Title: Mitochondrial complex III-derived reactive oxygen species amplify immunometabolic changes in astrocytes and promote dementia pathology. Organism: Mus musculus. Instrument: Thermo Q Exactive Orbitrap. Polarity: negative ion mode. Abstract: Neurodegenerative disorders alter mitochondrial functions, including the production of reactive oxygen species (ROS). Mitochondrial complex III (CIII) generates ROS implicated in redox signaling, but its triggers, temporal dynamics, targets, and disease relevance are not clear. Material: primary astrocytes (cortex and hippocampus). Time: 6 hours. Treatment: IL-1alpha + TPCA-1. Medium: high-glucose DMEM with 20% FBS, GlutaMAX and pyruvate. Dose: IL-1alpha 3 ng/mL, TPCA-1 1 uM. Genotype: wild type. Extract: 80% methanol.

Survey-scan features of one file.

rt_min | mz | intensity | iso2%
11.07 | 284.098 | 4.4e5 | -
11.09 | 266.088 | 2.6e6 | 2
11.09 | 124.040 | 9.8e5 | -
11.09 | 249.055 | 8.4e5 | 5
11.13 | 242.080 | 1.4e7 | 1
11.13 | 168.043 | 1.3e7 | -
11.13 | 218.035 | 7.6e6 | 32
11.13 | 118.051 | 1.0e6 | -
11.13 | 274.104 | 8.2e5 | -
11.13 | 217.083 | 7.3e5 | -
11.13 | 74.025 | 5.7e5 | -
11.13 | 401.101 | 4.4e5 | 34
11.15 | 116.072 | 5.8e5 | -
11.21 | 89.024 | 3.0e6 | -
11.21 | 119.035 | 2.4e6 | -
11.21 | 489.142 | 7.6e5 | -
11.21 | 130.087 | 7.2e5 | -
11.23 | 306.076 | 8.9e7 | 4
11.23 | 390.038 | 8.6e5 | 33
11.23 | 118.051 | 8.4e5 | -
11.23 | 101.024 | 5.3e5 | -
11.23 | 272.089 | 5.1e5 | -
11.27 | 248.033 | 5.4e5 | -
11.27 | 796.226 | 4.3e5 | 13
11.27 | 306.091 | 4.3e5 | -
11.29 | 613.160 | 1.3e6 | 9
11.31 | 146.046 | 2.0e7 | -
11.31 | 124.040 | 1.3e6 | -
11.31 | 88.004 | 8.2e5 | -
11.31 | 635.143 | 4.2e5 | -
11.33 | 324.093 | 7.0e5 | -
11.35 | 304.115 | 5.7e6 | 2
11.35 | 328.058 | 9.8e5 | -
11.37 | 147.049 | 4.2e6 | -
11.37 | 119.035 | 2.4e6 | -
11.41 | 247.093 | 9.0e6 | 1
11.43 | 146.039 | 9.3e5 | -
11.43 | 593.143 | 5.2e5 | 11
11.45 | 119.035 | 2.3e6 | -
11.45 | 147.043 | 5.8e5 | -
11.47 | 146.046 | 1.7e8 | 1
11.47 | 128.035 | 1.5e7 | 1
11.47 | 102.056 | 4.0e6 | -
11.47 | 101.024 | 6.3e5 | -
11.49 | 160.061 | 1.6e7 | -
11.49 | 315.081 | 1.7e6 | 3
11.50 | 286.060 | 1.5e7 | 4
11.50 | 166.018 | 1.0e6 | 5
11.50 | 308.098 | 6.7e5 | -
11.50 | 124.007 | 4.4e5 | -
11.54 | 329.096 | 4.5e5 | -
11.56 | 160.061 | 2.5e7 | 1
11.58 | 142.051 | 1.2e6 | -
11.58 | 218.067 | 8.3e5 | -
11.58 | 116.072 | 7.3e5 | -
11.60 | 301.065 | 5.4e5 | -
11.64 | 88.040 | 1.5e6 | -
11.64 | 132.025 | 5.3e5 | -
11.67 | 114.020 | 6.3e5 | -
11.67 | 231.062 | 5.9e5 | -
11.69 | 132.030 | 7.3e7 | 1
11.69 | 155.002 | 1.3e6 | -
11.69 | 115.004 | 1.0e6 | -
11.71 | 110.985 | 1.5e6 | -
11.71 | 287.049 | 1.2e6 | -
11.71 | 274.104 | 9.6e5 | -
11.71 | 188.962 | 5.7e5 | -
11.75 | 162.041 | 4.5e6 | -
11.75 | 161.045 | 2.5e6 | -
11.75 | 188.056 | 1.5e6 | -
11.75 | 132.026 | 4.6e5 | -
11.77 | 124.040 | 1.0e6 | -
11.77 | 261.072 | 9.5e5 | -
11.77 | 194.906 | 8.0e5 | -
11.77 | 300.049 | 6.9e5 | -
11.79 | 133.034 | 2.3e6 | -
11.83 | 144.030 | 3.9e6 | -
11.85 | 273.038 | 2.2e7 | 2
11.85 | 161.045 | 3.5e6 | 20
11.85 | 122.025 | 5.9e5 | -
11.85 | 121.029 | 4.3e5 | -
11.87 | 119.035 | 2.5e6 | -
11.87 | 266.014 | 8.8e5 | 5
11.89 | 162.041 | 1.3e7 | 1
11.89 | 144.030 | 4.7e6 | -
11.89 | 146.046 | 4.4e6 | -
11.89 | 141.017 | 2.0e6 | -
11.89 | 291.048 | 5.7e5 | -
11.91 | 215.033 | 2.6e7 | 33
11.91 | 350.089 | 1.8e6 | 3
11.91 | 201.025 | 1.6e6 | 15
11.91 | 203.067 | 8.4e5 | -
11.91 | 349.093 | 5.2e5 | -
11.93 | 239.077 | 3.4e7 | 2
11.93 | 179.056 | 2.5e7 | 1
11.93 | 320.075 | 6.9e5 | -
11.93 | 225.061 | 5.2e5 | -
11.95 | 367.105 | 2.6e6 | 4
11.95 | 334.054 | 7.6e5 | -
11.95 | 275.125 | 7.6e5 | -
11.95 | 366.108 | 7.2e5 | -
11.95 | 283.029 | 5.4e5 | -
11.95 | 278.981 | 5.1e5 | -
11.97 | 171.006 | 2.4e7 | 1
11.97 | 140.012 | 6.6e6 | -
11.97 | 351.069 | 8.7e5 | -
11.97 | 312.025 | 4.5e5 | -
11.99 | 248.983 | 2.1e6 | -
11.99 | 196.072 | 1.9e6 | -
11.99 | 258.038 | 1.2e6 | -
11.99 | 326.961 | 4.8e5 | -
11.99 | 95.976 | 4.5e5 | -
12.01 | 174.040 | 2.1e7 | 1
12.01 | 343.020 | 1.4e6 | -
12.01 | 233.078 | 1.2e6 | -
12.01 | 212.962 | 6.6e5 | -
12.01 | 290.099 | 5.7e5 | -
12.05 | 221.060 | 6.9e5 | -
12.05 | 468.129 | 6.8e5 | -
12.05 | 130.051 | 5.8e5 | -
12.11 | 210.028 | 1.5e7 | 1
12.11 | 96.969 | 3.3e6 | -
12.11 | 426.022 | 3.1e6 | 3
12.11 | 421.064 | 1.7e6 | 3
12.11 | 78.959 | 1.6e6 | -
12.11 | 192.018 | 1.6e6 | -
12.11 | 131.035 | 1.3e6 | -
12.11 | 232.010 | 5.8e5 | -
12.11 | 632.099 | 4.3e5 | -
12.17 | 613.139 | 2.1e6 | 6
12.23 | 606.074 | 2.4e7 | 5
12.23 | 302.533 | 1.7e6 | -
12.23 | 247.039 | 9.0e5 | 5
12.23 | 115.040 | 5.8e5 | -
12.23 | 360.016 | 5.6e5 | -
12.23 | 338.988 | 5.0e5 | -
12.25 | 333.059 | 6.5e5 | -
12.28 | 159.030 | 4.2e6 | 1
12.28 | 266.967 | 2.8e6 | -
12.28 | 168.991 | 2.2e6 | -
12.28 | 308.005 | 4.7e5 | -
12.30 | 147.030 | 2.4e6 | -
12.30 | 132.946 | 1.6e6 | -
12.30 | 402.994 | 1.6e6 | -
12.30 | 229.011 | 1.2e6 | -
12.30 | 326.988 | 7.7e5 | -
12.30 | 115.040 | 6.6e5 | -
12.30 | 260.023 | 6.4e5 | -
12.30 | 405.982 | 5.4e5 | -
12.32 | 96.965 | 1.4e6 | -
12.32 | 96.964 | 4.2e5 | -
12.34 | 194.935 | 2.4e6 | -
12.34 | 129.019 | 5.7e5 | -
12.36 | 96.969 | 3.0e8 | 1
12.36 | 117.019 | 1.2e7 | -
12.36 | 191.020 | 1.4e6 | -
12.36 | 176.925 | 6.7e5 | -
12.36 | 73.029 | 4.6e5 | -
12.38 | 194.946 | 5.9e8 | 2
12.38 | 292.923 | 1.3e8 | -
12.38 | 390.900 | 1.1e7 | -
12.38 | 132.946 | 5.1e6 | -
12.38 | 158.925 | 2.9e6 | -
12.38 | 488.877 | 2.5e6 | -
12.38 | 134.943 | 1.8e6 | -
12.40 | 96.969 | 3.2e8 | 1
12.40 | 176.936 | 2.3e8 | 1
12.40 | 78.959 | 2.3e7 | -
12.40 | 294.927 | 3.1e6 | -
12.40 | 586.853 | 1.0e6 | -
12.40 | 684.831 | 5.4e5 | -
12.40 | 97.974 | 5.1e5 | -
12.41 | 119.035 | 2.3e6 | -
12.41 | 152.996 | 1.0e6 | -
12.41 | 194.932 | 9.0e5 | -
12.41 | 195.017 | 7.6e5 | -
12.41 | 412.869 | 6.2e5 | -
12.43 | 112.040 | 3.6e6 | -
12.43 | 190.018 | 3.1e6 | -
12.43 | 287.995 | 1.8e6 | -
12.43 | 314.905 | 1.7e6 | -
12.43 | 156.990 | 7.9e5 | -
12.43 | 293.928 | 6.7e5 | -
12.43 | 292.937 | 4.9e5 | -
12.43 | 194.970 | 4.4e5 | -
12.45 | 176.928 | 1.8e6 | -
12.45 | 194.876 | 5.9e5 | -
12.45 | 194.963 | 4.7e5 | -
12.47 | 96.969 | 2.9e8 | -
12.47 | 194.956 | 3.4e6 | -
12.47 | 254.913 | 6.9e5 | -
12.47 | 88.040 | 6.2e5 | -
12.52 | 124.040 | 1.2e6 | -
12.52 | 175.025 | 1.1e6 | -
12.52 | 176.945 | 8.9e5 | -
12.54 | 96.969 | 2.3e8 | -
12.54 | 414.845 | 5.9e6 | -
12.54 | 194.939 | 3.2e6 | -
12.54 | 216.928 | 1.0e6 | -
12.54 | 398.886 | 9.3e5 | -
12.56 | 174.947 | 2.9e6 | -
12.56 | 122.025 | 6.6e5 | -
12.58 | 119.035 | 2.4e6 | -
12.58 | 96.973 | 1.5e6 | -
12.58 | 334.879 | 1.1e6 | -
12.58 | 221.066 | 9.4e5 | -
12.60 | 128.035 | 6.1e6 | -
12.62 | 178.972 | 6.3e5 | -
12.64 | 512.822 | 5.0e6 | -
12.64 | 194.956 | 1.8e6 | -
12.64 | 113.024 | 5.5e5 | -
12.66 | 145.014 | 1.3e6 | -
12.66 | 259.022 | 1.1e6 | 8
12.68 | 356.999 | 5.6e5 | -
12.70 | 119.035 | 2.5e6 | -
12.70 | 89.024 | 2.1e6 | -
12.70 | 101.024 | 1.5e6 | -
12.72 | 117.019 | 1.2e6 | -
12.74 | 128.035 | 6.0e6 | -
12.74 | 155.002 | 9.3e5 | -
12.74 | 289.115 | 6.3e5 | -
12.76 | 610.799 | 7.7e5 | -
12.82 | 145.014 | 8.5e6 | 1
12.82 | 101.024 | 2.3e6 | -
12.82 | 163.025 | 2.2e6 | -
12.86 | 196.894 | 2.6e6 | -
12.88 | 96.969 | 5.5e7 | -
12.90 | 412.882 | 1.3e6 | -
12.90 | 289.033 | 4.4e5 | -
12.99 | 155.002 | 1.0e6 | -
13.01 | 133.014 | 9.6e7 | -
13.01 | 238.977 | 1.7e6 | -
13.01 | 184.001 | 1.0e6 | -
13.01 | 237.980 | 4.4e5 | -
13.03 | 230.991 | 7.6e5 | -
13.05 | 275.021 | 1.6e6 | -
13.07 | 122.025 | 5.9e5 | -
13.09 | 133.014 | 1.2e8 | 1
13.09 | 155.002 | 1.0e6 | -
13.09 | 101.024 | 8.2e5 | -
13.09 | 168.991 | 5.3e5 | -
13.13 | 115.004 | 8.0e6 | -
13.13 | 71.014 | 5.8e5 | -
13.19 | 312.463 | 1.3e6 | -
13.19 | 135.018 | 7.6e5 | -
13.19 | 281.463 | 7.0e5 | -
13.19 | 294.484 | 6.3e5 | -
13.21 | 505.988 | 1.6e7 | 3
13.21 | 263.475 | 1.2e7 | -
13.21 | 587.978 | 4.8e6 | 16
13.21 | 293.486 | 4.7e6 | -
13.21 | 426.022 | 2.2e6 | 3
13.21 | 264.473 | 1.5e6 | -
13.21 | 625.933 | 8.9e5 | 15
13.21 | 723.911 | 7.2e5 | 22
13.21 | 603.965 | 5.6e5 | -
13.21 | 516.972 | 5.0e5 | -
13.23 | 201.025 | 1.7e6 | 15
13.29 | 565.047 | 1.9e7 | 5
13.29 | 134.047 | 9.1e5 | -
13.29 | 88.004 | 5.8e5 | -
13.31 | 113.024 | 4.8e5 | -
13.35 | 96.969 | 1.4e7 | -
13.35 | 356.999 | 7.1e5 | -
13.40 | 122.025 | 5.5e5 | -
13.44 | 402.994 | 2.2e6 | 3
13.46 | 88.040 | 4.6e5 | -
13.48 | 161.009 | 7.2e5 | -
13.50 | 334.879 | 1.0e6 | 4
13.52 | 254.913 | 1.5e6 | -
13.52 | 412.882 | 6.0e5 | -
13.57 | 117.019 | 6.9e5 | -
13.59 | 175.036 | 1.4e6 | -
13.59 | 314.905 | 8.7e5 | -
13.61 | 152.986 | 6.0e5 | 4
13.61 | 132.030 | 5.5e5 | -
13.63 | 155.002 | 1.1e6 | -
13.65 | 259.022 | 1.7e6 | 2
13.67 | 272.000 | 6.6e5 | 5
13.73 | 96.969 | 1.0e7 | -
13.73 | 262.963 | 6.6e5 | -
13.78 | 611.144 | 5.1e6 | 10
13.78 | 305.068 | 3.8e6 | -
13.78 | 709.121 | 5.3e5 | 12
13.84 | 184.985 | 2.5e7 | 1
13.84 | 78.959 | 6.9e5 | -
13.86 | 370.978 | 1.0e7 | 3
13.86 | 282.962 | 3.3e6 | 3
13.86 | 284.911 | 6.4e5 | -
13.88 | 96.969 | 8.9e6 | -
13.90 | 324.918 | 5.0e5 | 10
13.92 | 226.942 | 4.8e5 | -
13.99 | 219.562 | 4.3e5 | -
14.01 | 141.017 | 1.6e6 | -
14.03 | 259.013 | 4.7e5 | -
14.10 | 194.906 | 4.3e5 | -
14.12 | 334.879 | 4.4e5 | -
14.14 | 216.928 | 7.2e5 | -
14.16 | 254.913 | 1.2e6 | -
14.16 | 353.004 | 8.5e5 | -
14.23 | 168.981 | 1.0e6 | 4
14.25 | 264.951 | 5.1e5 | -
14.25 | 352.968 | 4.2e5 | -
14.29 | 244.952 | 8.4e5 | -
14.31 | 96.969 | 6.4e6 | -
14.31 | 88.988 | 4.9e5 | -
14.34 | 96.960 | 6.6e6 | -
14.34 | 334.957 | 3.4e6 | 3
14.34 | 78.959 | 1.9e6 | -
14.34 | 194.936 | 1.1e6 | -
14.34 | 282.953 | 7.2e5 | -
14.36 | 166.975 | 1.0e7 | -
14.38 | 266.900 | 6.6e5 | -
14.40 | 264.942 | 1.8e7 | 5
14.40 | 176.926 | 2.6e6 | -
14.42 | 251.961 | 1.9e6 | -
14.42 | 564.951 | 8.7e5 | 15
14.42 | 402.994 | 5.9e5 | -
14.44 | 482.961 | 3.0e6 | 4
14.44 | 281.972 | 1.1e6 | -
14.46 | 122.025 | 5.6e5 | -
14.48 | 216.909 | 1.9e6 | -
14.50 | 194.927 | 4.1e7 | 9
14.50 | 96.960 | 1.5e7 | 9
14.50 | 195.927 | 6.4e5 | -
14.53 | 119.035 | 2.6e6 | -
14.55 | 96.969 | 5.2e6 | -
14.59 | 174.937 | 9.7e5 | -
14.61 | 131.082 | 6.3e5 | -
14.63 | 194.936 | 1.4e6 | -
14.63 | 138.971 | 4.8e5 | -
14.65 | 481.977 | 1.2e6 | 3
14.67 | 281.480 | 1.3e6 | -
14.67 | 288.987 | 4.6e5 | -
14.82 | 191.020 | 5.8e7 | 1
14.82 | 273.010 | 7.3e5 | 15
14.82 | 294.993 | 6.2e5 | 4
14.85 | 111.009 | 1.8e6 | -
14.89 | 129.019 | 2.0e6 | -
14.89 | 122.025 | 5.0e5 | -
14.91 | 173.009 | 4.9e6 | 1
14.97 | 96.969 | 5.0e6 | -
15.02 | 159.114 | 4.4e5 | -
15.13 | 216.928 | 6.3e5 | -
15.15 | 141.017 | 1.7e6 | -
15.24 | 176.936 | 7.3e5 | -
15.26 | 174.947 | 1.0e6 | -
15.28 | 96.970 | 4.4e6 | -
15.34 | 194.946 | 1.8e6 | -
15.34 | 254.913 | 7.8e5 | -
15.34 | 216.981 | 7.2e5 | 5
15.41 | 521.983 | 8.7e5 | 4
15.41 | 271.473 | 7.9e5 | -
15.41 | 301.483 | 5.1e5 | -
15.43 | 145.098 | 1.1e6 | -
15.54 | 141.017 | 1.7e6 | -
15.69 | 145.098 | 1.3e7 | -
15.75 | 579.027 | 1.9e6 | 5
15.75 | 146.101 | 9.5e5 | -
15.77 | 145.098 | 1.4e7 | -
15.77 | 265.057 | 5.2e5 | -
15.79 | 141.017 | 1.8e6 | -
15.79 | 155.002 | 1.2e6 | -
15.81 | 306.076 | 5.1e5 | -
16.11 | 155.002 | 1.1e6 | -
16.21 | 141.017 | 1.8e6 | -
16.21 | 293.063 | 4.6e5 | -
16.23 | 271.081 | 7.2e5 | -
16.25 | 131.082 | 9.1e5 | -
16.28 | 173.104 | 1.1e7 | -
16.28 | 255.107 | 6.0e5 | -
16.30 | 124.040 | 1.3e6 | -
16.32 | 122.025 | 5.2e5 | -
16.49 | 141.017 | 1.9e6 | -
16.62 | 96.969 | 3.1e6 | -
16.85 | 320.062 | 8.4e6 | 2
16.85 | 302.051 | 2.5e6 | 2
16.98 | 116.928 | 2.0e6 | -
17.05 | 96.969 | 2.7e6 | -
17.05 | 141.017 | 2.2e6 | -
17.07 | 194.906 | 2.8e6 | -
17.12 | 196.895 | 4.7e5 | -
17.14 | 195.906 | 4.3e5 | -
17.20 | 96.969 | 2.7e6 | -
17.29 | 141.017 | 2.1e6 | -
17.38 | 155.002 | 1.1e6 | -
17.40 | 221.024 | 8.8e5 | -
17.47 | 141.017 | 2.2e6 | -
17.49 | 179.014 | 8.6e5 | -
17.49 | 122.025 | 5.1e5 | -
